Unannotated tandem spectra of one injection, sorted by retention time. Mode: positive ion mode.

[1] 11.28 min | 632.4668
363.010:100 386.396:87 431.016:79 227.005:65 387.394:55 630.576:41 629.588:36 630.654:34 629.577:33 281.178:25 251.200:23 629.559:22 629.707:22 280.190:21 533.475:21 269.201:20 505.514:20 313.351:20

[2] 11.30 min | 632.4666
386.301:100 387.302:49 226.952:41 430.909:29 362.925:25 561.284:21 629.410:19 629.339:17 630.480:17 359.222:17 221.110:16 589.318:15 388.307:14 100.112:14 207.089:14 562.450:14 455.320:14 533.354:14

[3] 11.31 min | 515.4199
193.120:100 237.109:81 513.527:18 238.112:15 226.957:14 513.409:14 161.131:12 203.181:11 268.306:10 433.337:10 236.081:10 447.919:10 475.308:9 295.949:9 360.898:9 419.230:9 475.414:9 135.035:9

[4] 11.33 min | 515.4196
193.120:100 237.109:90 226.949:23 194.124:22 471.424:20 513.413:18 238.111:17 131.083:11 191.861:10 459.334:10 99.090:10 512.852:10 362.935:10 121.099:9 297.251:9 360.132:9 135.088:9 158.020:9

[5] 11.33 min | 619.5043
235.130:100 617.447:30 236.133:27 291.193:23 475.409:23 573.355:21 293.209:20 483.342:20 263.162:15 304.272:15 292.195:15 408.280:14 305.271:14 264.207:13 562.314:13 472.232:13 476.411:12 407.275:12

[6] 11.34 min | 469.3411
116.054:100 172.111:68 467.320:46 265.963:44 439.209:44 177.115:43 411.343:43 332.152:41 467.243:40 142.135:38 158.954:37 257.127:36 115.906:36 466.147:36 197.977:35 331.177:34 466.835:34 199.972:33

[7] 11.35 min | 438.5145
321.866:100 398.307:92 201.119:83 214.253:73 224.132:69 286.313:64 309.143:60 370.107:58 346.777:57 301.133:56 216.924:55 371.172:53 243.929:52 175.123:51 138.094:49 150.129:49 418.350:49 422.404:49

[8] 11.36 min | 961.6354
457.195:100 959.595:28 458.195:16 407.212:12 459.197:12 385.228:10 263.154:10 460.191:9 394.199:8 278.101:7 265.961:7 226.947:6 693.300:6 587.273:6 396.194:6 419.198:6 225.116:6 461.189:6

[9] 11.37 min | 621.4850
235.130:100 547.401:74 304.274:71 619.466:61 619.502:58 291.191:56 619.447:50 619.402:47 407.269:46 194.128:37 401.208:35 293.206:33 603.460:33 250.154:32 211.062:30 121.064:29 408.279:28 281.140:27

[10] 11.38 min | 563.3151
287.139:100 535.275:23 362.929:17 226.949:17 561.401:16 430.906:15 561.336:13 435.249:13 207.993:11 434.241:11 561.470:10 105.068:9 535.320:9 436.263:9 288.142:8 536.263:8 560.414:8 349.262:7

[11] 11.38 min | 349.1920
347.253:100 160.128:80 347.147:73 161.137:61 236.128:59 280.010:51 347.188:51 305.277:47

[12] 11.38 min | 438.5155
371.158:100 422.765:74 303.167:72 297.118:66 241.085:65 149.017:64 223.853:62 356.011:62 379.242:62 216.090:61 372.162:59 431.841:58 315.161:57 435.175:57 165.126:55 137.091:54 293.171:53 253.156:51

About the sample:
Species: Cyanobacteria
Acquired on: maXis
Preparation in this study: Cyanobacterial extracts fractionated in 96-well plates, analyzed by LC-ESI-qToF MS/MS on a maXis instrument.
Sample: method: LC-ESI-qToF MS/MS, maXis
Dataset: Cyanobacteria
MassIVE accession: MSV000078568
